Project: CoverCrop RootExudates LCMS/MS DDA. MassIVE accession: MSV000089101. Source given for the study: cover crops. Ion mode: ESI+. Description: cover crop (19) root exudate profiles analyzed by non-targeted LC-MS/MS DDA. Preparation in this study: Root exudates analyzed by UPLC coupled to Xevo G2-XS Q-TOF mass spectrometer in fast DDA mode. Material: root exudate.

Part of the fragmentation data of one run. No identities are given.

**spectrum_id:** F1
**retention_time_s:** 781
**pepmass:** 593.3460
m/z|height %
525.2974|24
506.2779|14
499.9573|37
390.2612|15
321.6906|16
313.1827|33
312.1936|22
311.1955|17
305.3243|23
300.1974|15
299.2013|86
298.1962|19
297.1924|19
297.1809|26
296.1804|68
295.1647|21
293.1936|23
282.1913|21
281.1937|100
281.1807|19
279.1724|30
228.1153|19
221.0997|16
212.1167|25
211.1327|34
211.1186|72
211.1065|50
157.1085|16

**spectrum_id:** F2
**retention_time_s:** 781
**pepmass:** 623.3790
m/z|height %
623.3832|100
606.4583|6
605.3562|4
583.4927|4
583.4104|11
578.8664|4
560.4217|3
491.2851|3
427.0220|3
424.4022|3
412.2289|3
344.2064|11
334.1781|4
313.1770|3
296.0314|7
283.1793|8
281.3000|3
280.1699|3
279.1871|9
217.1626|5
211.1127|5
190.1230|3
175.1360|3
173.1298|4
167.1112|7
166.0896|4
157.1312|11
121.0862|3

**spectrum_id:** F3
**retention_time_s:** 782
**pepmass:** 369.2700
m/z|height %
369.2655|66
329.1348|27
328.9595|30
287.2495|22
285.1905|100
283.0008|29
270.2192|65
267.0058|24
240.0993|23
235.1383|28
233.1451|22
223.1327|24
222.0863|35
221.1590|23
221.1124|22
205.0724|24
179.1058|24
167.0706|26
165.0526|32
151.1420|26
143.0844|29
121.0976|27
112.1191|24
109.0985|28
100.1105|24
95.0954|61

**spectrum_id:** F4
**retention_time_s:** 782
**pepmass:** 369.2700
m/z|height %
328.1023|40
325.1005|27
300.1327|37
295.1737|28
288.1807|39
275.2003|24
263.1642|39
235.1655|24
220.1389|28
209.0993|43
193.0829|32
190.1207|27
179.1105|32
179.0765|100
177.0695|25
175.0362|25
149.1357|57
137.0924|27
137.0596|32
131.1215|25
115.0529|31
103.0122|37
95.0860|68
95.0485|32
88.0264|25
81.0775|99

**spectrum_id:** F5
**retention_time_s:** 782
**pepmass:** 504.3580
m/z|height %
448.2831|46
434.7880|100
427.3185|44
369.3084|67
366.8355|81
361.3122|67
356.2066|42
348.1774|56
337.2785|44
305.2333|46
279.1725|56
278.1667|44
278.1446|56
256.9126|84
251.0565|42
250.1776|84
245.1152|44
241.1205|46
197.0989|46
185.0858|46
109.0953|46

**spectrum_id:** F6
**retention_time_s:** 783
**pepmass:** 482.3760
m/z|height %
441.3174|7
437.9341|15
403.2147|9
311.1433|9
300.2394|9
283.2213|7
283.2071|23
282.2249|8
265.2002|52
265.1909|23
255.2114|12
255.1983|7
239.1935|16
227.1476|20
223.1490|11
215.0429|7
209.1364|12
201.2100|12
200.2015|100
199.1126|15
188.1480|11
187.1228|23
187.1126|38
187.1066|15
183.1253|9
159.1222|10
133.0869|18
89.0601|7

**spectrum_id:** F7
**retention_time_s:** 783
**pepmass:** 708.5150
m/z|height %
691.2731|17
688.7759|30
679.7646|28
678.3744|21
671.4974|25
664.4570|66
663.4661|53
662.4503|20
633.3518|27
608.8154|18
607.3812|46
555.3754|23
550.1185|17
539.1190|16
430.2087|21
427.2212|18
427.2023|34
416.2653|23
318.2227|15
303.2448|54
299.1989|17
283.2020|25
238.1593|20
221.1785|22
217.1833|23
175.1312|100
173.1191|18
117.0940|72

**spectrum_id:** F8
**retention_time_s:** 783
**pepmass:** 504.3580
m/z|height %
504.3508|49
461.2468|30
445.2558|43
444.3339|24
423.2092|23
403.2423|46
400.9864|31
396.4766|40
379.7958|31
321.1387|24
291.1057|25
284.1337|25
277.1508|25
275.0016|24
266.1776|51
265.2109|25
265.1776|23
260.0847|23
250.1571|23
225.1310|24
222.1889|100
219.1322|25
206.8993|29
205.1668|63
185.1698|23
165.9222|24
165.0350|34
110.0601|35

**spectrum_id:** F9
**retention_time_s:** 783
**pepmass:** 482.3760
m/z|height %
441.3272|7
441.3026|23
284.2115|9
283.2322|6
283.2084|44
283.1714|7
282.2317|8
282.2202|13
265.1959|25
260.9958|8
255.2125|12
241.1763|6
227.1481|16
223.1463|9
209.1403|12
209.1301|11
207.1187|5
201.2043|12
201.1916|5
200.2012|100
195.1313|11
195.1196|9
195.1093|6
188.1127|10
187.1221|23
187.1107|41
159.1151|5
89.0634|5

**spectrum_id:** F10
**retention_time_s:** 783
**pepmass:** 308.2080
m/z|height %
280.1672|22
279.1014|17
267.1654|20
266.9932|18
266.0947|19
265.1862|28
262.1375|33
253.1336|35
250.9697|100
250.1354|20
237.1492|24
228.0843|22
226.1434|21
223.1397|26
222.1254|29
222.1154|18
207.1368|18
205.0901|19
165.0939|17
157.0970|34
148.1235|24
145.1071|17
135.0846|36
119.0914|33
107.0587|21
105.0707|22
98.9839|35
79.0546|17

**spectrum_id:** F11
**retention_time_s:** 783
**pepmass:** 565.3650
m/z|height %
565.3585|100
530.4553|23
509.2709|45
458.8079|21
455.2660|19
442.7891|17
441.8179|29
439.2917|54
425.2702|29
392.9291|18
341.1537|17
311.1557|24
310.9216|29
310.2984|17
295.2114|36
289.1385|17
285.1888|25
281.3011|19
279.2187|22
273.1011|17
227.1629|17
225.1928|25
222.1116|26
211.1227|50
198.1301|20
172.1232|17
111.1112|20
105.0654|17

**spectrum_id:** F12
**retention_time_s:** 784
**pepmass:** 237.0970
m/z|height %
223.1148|6
222.1052|100
222.0671|7
221.0946|59
219.1172|30
209.1025|35
209.0954|10
208.1151|9
208.0943|8
208.0851|26
207.1254|19
207.0828|64
195.0788|28
194.1016|6
194.0839|29
193.1074|14
193.0957|5
192.0919|16
181.0998|17
180.0965|10
180.0845|7
178.8674|5
178.0753|9
168.0896|10
166.0754|11
131.0817|5
93.0683|16
57.0699|7

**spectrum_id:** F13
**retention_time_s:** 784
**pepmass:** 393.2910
m/z|height %
353.2961|35
350.3071|26
349.1208|27
343.3456|100
333.1661|27
315.3168|27
287.2823|22
283.1711|21
259.2468|53
249.2616|22
247.2440|51
225.1494|33
222.2263|29
218.9685|24
217.1971|25
211.1260|52
165.0843|23
163.1491|26
161.1317|23
151.0831|22
135.1131|21
124.1204|25
121.0970|24
110.1019|32
109.0992|19
107.0770|19
95.0918|23
95.0858|20

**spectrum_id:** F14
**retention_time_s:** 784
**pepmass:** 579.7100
m/z|height %
561.4907|25
561.4601|33
552.3650|25
552.3185|29
538.5770|43
535.4533|65
500.3224|30
461.4152|48
379.2793|28
343.2043|30
341.3344|30
330.3301|27
324.8305|28
301.1730|27
297.1685|58
282.1931|25
281.1457|25
271.1677|29
269.1555|34
189.9942|25
141.1332|40
133.0881|100
130.0976|53
127.0891|37
91.0564|27
89.0635|53
89.0573|53

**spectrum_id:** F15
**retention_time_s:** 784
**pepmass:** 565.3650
m/z|height %
548.4948|52
548.4130|52
548.3300|48
536.3447|77
531.3034|57
530.5226|70
524.3563|57
520.3657|66
509.2905|66
446.1328|55
443.8032|68
442.8242|64
442.7989|57
441.8092|57
424.2254|48
378.2214|59
344.7191|73
328.3339|64
296.1724|50
283.2127|93
279.1287|61
274.1615|52
273.1969|100
269.1354|45
211.1073|55
198.1157|48
151.1475|45
115.0710|50

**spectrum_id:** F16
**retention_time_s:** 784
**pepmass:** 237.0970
m/z|height %
222.1056|100
221.1136|9
221.0941|53
219.1153|9
209.1264|9
209.1026|12
209.0882|3
208.0878|9
208.0793|6
207.1209|7
207.0932|18
207.0829|100
206.1192|6
206.0743|4
204.0907|4
197.8449|3
196.0918|7
195.1215|8
195.0809|4
194.0741|10
194.0612|3
193.1113|14
193.0994|6
179.0827|11
177.0800|16
169.0643|4
121.0652|3
117.0647|3

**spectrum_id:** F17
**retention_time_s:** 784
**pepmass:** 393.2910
m/z|height %
343.3452|72
343.3330|100
336.0848|59
295.2119|61
291.2037|54
278.1855|52
273.2571|54
249.2655|43
221.2229|63
218.2036|70
217.1288|59
213.1581|54
211.1480|50
207.2056|76
183.1199|46
177.0972|80
175.0132|52
167.0694|48
163.1456|54
161.1300|83
147.1140|43
146.0283|52
142.9351|56
135.1235|70
133.1019|48
127.0787|76
119.0826|59
81.0704|54

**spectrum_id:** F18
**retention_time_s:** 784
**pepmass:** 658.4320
m/z|height %
617.3525|18
614.3882|13
613.4071|15
613.3845|34
584.3756|13
583.3826|21
449.2821|10
376.2620|17
353.1642|13
331.2047|16
331.1899|71
314.1784|13
313.2036|10
313.1816|100
301.1888|24
301.1741|19
295.1767|19
284.2247|12
283.2158|11
283.2070|14
283.1738|53
279.1766|14
255.2215|15
249.1309|13
225.1197|12
215.1430|12
207.1210|14
189.1008|11

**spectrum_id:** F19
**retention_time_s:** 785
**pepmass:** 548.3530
m/z|height %
548.3467|100
534.3509|24
533.3727|48
533.3528|51
531.4648|35
530.3102|35
484.3542|46
479.2502|31
467.3062|28
449.3062|53
444.2708|32
423.2695|44
418.3973|31
390.2731|41
371.2454|24
371.1906|78
336.1848|23
321.3112|30
306.1641|27
293.2470|24
279.1734|28
235.1398|26
235.1132|33
227.0971|23
219.1044|28
215.1404|28
211.1159|72
108.0844|31

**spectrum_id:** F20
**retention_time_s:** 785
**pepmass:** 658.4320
m/z|height %
613.4154|15
613.3860|36
604.4038|14
595.3828|12
583.3723|37
575.3804|12
463.1721|13
403.1205|17
332.2016|14
331.1952|100
331.1793|19
314.1829|22
313.1920|76
313.1804|100
301.1896|15
301.1760|17
296.1700|12
295.1800|11
285.1897|13
284.2078|19
283.2163|35
266.1956|13
252.1565|15
227.1511|29
187.1152|23
178.1204|13
159.1186|12
101.0624|23

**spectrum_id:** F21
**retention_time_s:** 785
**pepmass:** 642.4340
m/z|height %
642.4336|11
597.3423|4
568.3411|3
558.4366|3
515.4244|3
489.8120|3
461.7934|2
454.2811|3
439.7833|4
380.3187|3
303.1989|3
301.2160|3
300.2043|15
299.2231|11
299.2004|100
298.9297|3
282.2007|3
281.1885|14
234.1779|3
211.1197|3
189.0880|2
157.1057|2

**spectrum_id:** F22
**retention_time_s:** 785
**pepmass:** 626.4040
m/z|height %
626.4084|13
617.1135|2
608.3649|3
595.1101|2
592.3855|2
553.3231|2
547.2553|2
516.5034|2
348.3072|2
326.3984|2
299.2013|8
295.1789|2
295.1660|6
293.1916|5
284.1791|2
283.2072|2
283.1721|38
282.1956|8
281.1915|100
278.1898|2
255.3001|3
223.1483|2
221.0991|3
212.1149|5
211.1146|23
159.1420|2

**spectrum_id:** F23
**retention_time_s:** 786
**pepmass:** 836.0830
m/z|height %
836.0836|100
682.4515|39
635.3436|44
580.3179|37
564.5112|44
544.2375|43
536.3484|43
494.2931|35
438.3668|57
431.0901|34
377.2156|35
360.7419|37
359.0715|83
358.0726|70
357.7827|49
357.0673|51
341.0164|48
331.7293|52
330.7240|56
321.2566|87
298.1999|35
272.1774|37
244.1699|55
244.1611|63
215.1412|80
214.1255|45
186.1753|48
175.1307|98

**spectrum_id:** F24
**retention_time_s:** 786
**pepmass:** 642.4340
m/z|height %
642.4266|31
598.5109|4
597.3717|5
583.3775|6
539.8549|7
516.2841|6
465.0743|5
453.3300|6
394.2391|9
386.1527|5
380.3139|5
374.3019|5
362.1982|5
344.1987|7
320.1935|5
303.2087|5
300.2051|17
299.1981|100
297.1970|6
285.1815|7
283.2015|5
282.2040|6
281.1950|12
281.1859|26
279.1834|5
252.1867|5
239.1276|4
163.0778|8

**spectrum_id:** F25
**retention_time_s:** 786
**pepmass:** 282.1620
m/z|height %
265.1665|5
265.1539|11
255.1011|5
254.2011|7
227.1086|9
225.1276|4
213.8960|4
213.1327|6
212.1147|100
211.1219|4
211.1101|22
197.0934|8
195.1197|12
187.0762|4
186.1309|6
185.0715|4
173.0977|5
171.1172|5
166.0698|4
134.0979|9
134.0934|4
133.0626|6
130.0635|3
123.1149|4
119.0934|7
88.0795|4
77.0392|4
67.0569|4

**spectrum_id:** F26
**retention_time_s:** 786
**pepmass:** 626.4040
m/z|height %
609.0040|4
581.4030|5
542.1989|6
515.2889|5
498.3440|16
459.3020|11
427.3020|10
360.3698|4
353.2599|5
337.1406|7
308.1802|8
303.8425|5
300.2005|7
299.1989|10
284.1873|8
283.1862|17
283.1725|39
282.2075|17
282.1942|20
281.2131|10
281.1915|100
281.1487|4
253.2039|4
211.1103|7
186.1204|8
159.1268|5
117.0901|4
73.0638|4

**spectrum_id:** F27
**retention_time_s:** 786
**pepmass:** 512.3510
m/z|height %
314.1829|2
313.1824|13
296.1734|3
295.1714|20
277.1604|2
268.1796|14
267.1744|100
253.1531|2
250.1745|3
249.1644|18
243.1016|16
240.1836|2
239.1803|29
225.1317|3
225.0932|5
211.1109|2

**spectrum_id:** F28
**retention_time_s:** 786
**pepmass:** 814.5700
m/z|height %
786.8591|43
772.5191|51
769.5132|41
752.8552|41
751.2527|30
740.4808|31
661.2961|27
652.7277|28
624.4236|51
612.3776|30
565.6524|37
565.3726|26
494.7935|37
349.1988|30
315.2150|43
315.2001|36
293.2029|27
273.6969|31
244.1754|100
233.1817|35
215.1434|32
187.1166|36
186.1188|54
179.1151|78
175.1320|31
175.1245|35
159.0897|30
157.1045|32

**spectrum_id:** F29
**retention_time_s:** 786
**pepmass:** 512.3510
m/z|height %
494.3610|2
476.3532|2
313.1806|12
296.1737|4
295.1695|20
268.1791|12
267.1754|100
253.1611|4
249.1639|19
243.1027|14
240.1835|4
239.1800|32
225.0903|3
183.1203|2

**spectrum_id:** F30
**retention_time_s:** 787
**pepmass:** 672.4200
m/z|height %
617.3727|5
609.4645|5
587.3065|6
582.4386|6
575.5107|4
441.0172|4
415.2470|8
397.2692|5
362.2670|5
344.1924|6
315.1895|5
314.1863|53
313.1888|100
313.1732|100
297.1900|25
297.1781|17
286.1760|5
285.1709|8
282.1989|8
251.1808|4
212.1198|7
200.1228|5
157.1055|9
115.0761|4
102.0715|8
100.1146|4
89.0657|6
56.0597|6

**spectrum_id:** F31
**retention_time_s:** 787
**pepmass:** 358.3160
m/z|height %
298.2244|41
287.2413|23
217.0504|22
216.1741|25
215.0796|30
211.9683|22
203.1681|60
200.1054|29
178.0660|24
172.0853|24
159.1175|23
157.0088|24
150.0949|31
144.0894|25
137.1294|22
118.0701|29
116.0528|100
100.0508|31
99.0506|52
88.0206|28

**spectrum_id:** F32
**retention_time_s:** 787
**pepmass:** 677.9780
m/z|height %
635.8570|25
621.3757|40
599.4476|22
581.2460|24
579.3412|35
547.8785|29
515.3369|25
498.4762|26
462.3217|27
394.7063|20
368.2668|33
329.1838|25
319.2294|23
311.1804|48
303.2357|35
303.2094|19
279.1811|100
240.8713|19
215.1046|19
198.1875|21
195.1156|23
176.1315|19
175.1158|23
159.1411|26
153.1652|30
132.1367|22
108.0900|57
101.0643|28

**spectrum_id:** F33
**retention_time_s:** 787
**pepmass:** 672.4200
m/z|height %
649.4379|11
631.6410|7
622.3893|3
534.4111|4
470.8565|4
367.3372|3
362.2773|3
314.1881|10
314.1739|7
313.3008|3
313.1833|100
312.1646|3
297.1925|3
295.1701|6
288.8425|5
283.1750|4
270.1525|10
267.1826|3
261.1561|9
227.1074|3
213.1280|4
211.1424|4
208.2222|4
197.1163|3
177.1109|9
121.0982|5
117.0938|6
102.0625|6

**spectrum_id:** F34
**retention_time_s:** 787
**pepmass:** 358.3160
m/z|height %
323.2009|36
317.1366|34
289.1975|70
287.2206|41
279.2312|32
273.0957|59
262.2126|62
261.1797|36
252.0417|54
202.1584|46
196.0729|77
186.1450|36
176.0595|36
116.0544|100
116.0464|32
111.0115|39
83.0785|36

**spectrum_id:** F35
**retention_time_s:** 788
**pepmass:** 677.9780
m/z|height %
670.9497|70
661.4202|37
660.4151|37
620.3953|86
577.3755|37
538.5168|64
533.2568|49
531.8625|41
522.3936|40
431.3298|39
424.7800|40
392.2894|37
345.2248|46
338.1931|44
335.2542|60
325.1553|84
315.2376|36
313.1817|44
253.1317|79
211.2074|39
177.1385|82
176.1469|67
175.1326|37
173.0579|53
137.1087|37
118.0924|79
117.0885|100
101.0893|36

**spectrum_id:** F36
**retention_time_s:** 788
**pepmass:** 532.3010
m/z|height %
492.3810|12
492.3639|8
491.3683|36
490.3709|3
488.2921|3
485.3060|3
467.2595|3
465.3832|3
409.0471|4
335.2269|21
335.2039|4
335.1616|4
334.2163|56
333.1841|3
291.6795|3
280.2027|5
278.2012|11
273.1745|3
265.1221|3
264.1775|3
225.1251|3
212.1193|3
212.1102|8
211.1117|100
175.0817|2
143.0875|2
125.1016|5
116.0790|2

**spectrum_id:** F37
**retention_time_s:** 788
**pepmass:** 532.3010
m/z|height %
497.1068|3
492.3800|7
491.3723|67
490.3595|5
469.3408|4
435.3704|6
433.1827|4
365.0215|4
335.2219|12
334.2153|48
325.1471|4
287.0957|3
281.2119|8
280.2132|12
280.2004|7
277.1165|8
257.0770|4
253.1246|11
246.1227|8
232.1261|4
212.1222|3
211.1226|29
211.1123|100
137.0959|3
134.0706|4
123.0816|3
117.0650|4
89.0640|4

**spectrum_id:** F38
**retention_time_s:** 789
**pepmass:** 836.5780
m/z|height %
836.5891|100
826.6075|37
818.6271|39
802.5145|37
795.0527|42
725.4597|48
621.4291|31
580.1510|67
577.1378|58
572.4211|73
558.7260|36
434.0942|43
430.0883|47
418.1639|40
417.1554|31
359.0760|67
358.0719|34
357.0720|76
355.0851|33
343.0252|34
317.1493|36
302.6983|33
285.0443|38
267.1749|48
253.2831|33
186.1235|37
180.1036|33
159.1517|82

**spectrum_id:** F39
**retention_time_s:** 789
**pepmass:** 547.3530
m/z|height %
529.3659|5
507.2762|9
503.3324|6
501.3934|5
492.3077|5
490.3725|7
423.2144|7
405.2887|6
391.3085|5
390.8767|6
363.2542|5
301.2154|7
301.1637|7
295.2154|5
281.2097|5
279.1811|5
279.1708|6
266.1764|6
240.1206|7
225.0166|10
224.1197|9
212.1108|17
211.1189|47
211.1120|100
198.0633|9
128.0765|5
115.0753|6
89.0637|13

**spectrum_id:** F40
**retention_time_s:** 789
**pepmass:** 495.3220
m/z|height %
495.3279|3
478.2953|2
396.3508|3
313.1828|14
297.2069|16
296.1995|100
295.1873|5
295.1699|22
295.1421|3
284.1992|11
283.1822|6
267.1359|2
254.1571|2
244.1128|3
243.1143|4
243.1033|21
225.1574|3
213.0852|2
212.2224|3
195.1225|3
185.1026|3
133.0920|4
133.0831|4
97.1102|2
83.0806|2
69.0723|4

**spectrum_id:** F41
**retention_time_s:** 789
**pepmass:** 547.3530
m/z|height %
520.2608|3
505.3357|3
503.3420|3
487.4221|3
446.2243|5
417.1366|4
413.1685|3
319.1538|3
319.1359|6
312.1657|3
297.1818|16
276.1786|2
269.1945|5
252.2618|3
247.1197|4
241.1917|3
239.1555|3
239.0675|3
235.0952|3
226.9686|3
212.1159|3
212.1043|3
211.1124|100
201.0823|2
168.1423|4
163.0585|2
100.1139|6
99.0778|3

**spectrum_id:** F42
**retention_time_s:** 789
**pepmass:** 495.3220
m/z|height %
460.3931|3
374.0695|2
342.9812|3
314.1964|3
313.1834|21
297.2034|9
296.2031|100
296.1764|5
295.1689|41
283.1679|4
279.2213|3
257.1138|2
253.1655|8
244.1099|4
243.1004|30
232.1122|3
231.0977|4
227.0988|4
225.1629|4
219.1690|3
213.0912|12
201.0770|4
195.1296|2
193.1401|2
169.1038|5
133.0867|7
113.0642|3
83.0812|2

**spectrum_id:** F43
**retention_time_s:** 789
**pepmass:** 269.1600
m/z|height %
254.1802|23
225.1760|20
221.1371|29
209.1307|29
208.1269|28
207.1169|24
195.1182|47
185.0945|100
183.1137|31
180.0918|39
175.1275|20
173.0943|42
171.1167|19
171.0833|39
171.0742|43
169.1046|23
169.0979|34
160.1156|20
159.0817|33
157.1006|58
154.0747|31
145.1028|23
144.0953|19
144.0879|35
143.0872|41
142.0851|41
131.0869|80
83.0620|28

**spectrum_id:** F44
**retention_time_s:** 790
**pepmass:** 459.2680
m/z|height %
419.3197|6
418.3352|3
386.2404|8
386.2230|13
385.2227|100
369.1865|5
365.2420|4
349.3246|2
329.1663|21
329.1527|34
296.2283|3
274.0950|4
273.1116|4
273.0963|16
253.1284|15
253.1183|3
249.1415|3
217.0343|3
181.0616|2
179.0489|2
152.0640|2
151.0587|3

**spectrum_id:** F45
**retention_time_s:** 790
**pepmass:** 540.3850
m/z|height %
511.3857|6
495.3448|7
478.3358|7
477.3441|9
314.1813|7
314.1667|9
313.1947|9
313.1832|32
302.3088|8
301.2979|7
298.1858|6
296.1741|19
295.1726|100
286.2252|6
253.1616|10
243.1002|17
237.1291|11
231.1002|9
226.1653|11
211.1176|13
211.1053|6
183.1711|6
183.0611|6
177.0564|7
157.0954|7
133.0987|9
90.0632|6
59.0473|6

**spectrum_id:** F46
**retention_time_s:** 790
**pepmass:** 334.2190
m/z|height %
334.2163|46
320.2174|46
319.2333|74
319.1205|49
318.1284|53
290.1134|46
279.0949|46
277.1913|60
277.0920|70
270.2021|44
264.1699|51
236.1381|49
220.2095|93
193.1725|100
177.0586|44
156.0964|46
133.1104|65
99.0578|58

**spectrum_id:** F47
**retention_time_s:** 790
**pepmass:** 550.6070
m/z|height %
533.5408|22
489.3575|35
467.0275|21
390.1958|32
389.7725|21
387.3043|38
383.1199|32
357.2045|27
341.1779|21
336.2377|21
310.1527|25
308.2004|23
278.1268|27
275.1510|21
272.1304|41
271.2347|24
267.2428|22
267.1417|57
251.1341|37
233.9548|23
210.1535|21
203.1106|26
199.1672|22
186.1226|21
184.1206|100
156.0913|21
87.0494|35
59.0646|25

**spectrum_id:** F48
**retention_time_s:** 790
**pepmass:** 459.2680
m/z|height %
442.1949|4
441.2899|2
419.3441|7
418.9795|2
387.2271|5
386.2272|23
386.2021|4
385.2194|100
330.1830|2
330.1534|7
329.1632|45
274.1068|2
273.1096|4
273.0959|5
257.2191|3
253.1373|4
253.1254|12
245.2273|2
236.1338|5
218.0423|2
217.1628|2
189.1198|2
181.0842|3
181.0626|2
179.0570|4
179.0460|6
178.0792|2
113.0685|3

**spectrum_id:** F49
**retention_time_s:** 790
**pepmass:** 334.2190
m/z|height %
329.0776|39
318.8631|51
317.2087|41
304.1186|37
302.3111|37
293.1673|41
293.1234|37
259.1035|37
252.2730|49
249.1496|37
236.0763|37
235.0546|37
225.1247|59
222.9212|39
220.1085|43
195.0958|43
191.0950|100
191.0843|49
157.1048|49
143.0913|67
138.1407|51
135.1068|37
124.1211|49
89.0570|37

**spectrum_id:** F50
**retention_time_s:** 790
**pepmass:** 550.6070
m/z|height %
533.3424|83
523.2569|54
515.3270|100
480.1332|57
477.1673|97
468.2952|69
449.2830|57
439.2173|54
422.2405|66
422.1954|57
327.0955|83
300.1927|57
284.1713|74
273.1745|63
263.0174|51
261.1827|63
249.2125|57
241.0852|66
237.1309|74
224.1659|69
222.2299|91
215.0666|66
182.1583|69
119.0833|60
117.0920|51
95.0831|51
89.0248|51
80.9468|51

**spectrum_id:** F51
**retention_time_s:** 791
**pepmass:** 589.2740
m/z|height %
553.4662|6
553.4017|9
544.3355|10
539.3315|5
532.3913|5
519.5797|5
469.3619|6
449.1624|12
361.2274|6
330.1833|6
320.1779|18
320.1627|9
319.1724|100
319.1592|24
306.1574|9
305.1488|8
298.1833|8
295.1668|5
289.1864|5
280.1743|5
279.1763|5
241.1220|9
228.1158|12
227.1135|14
207.9965|5
195.1212|5
157.1019|5
147.1182|5
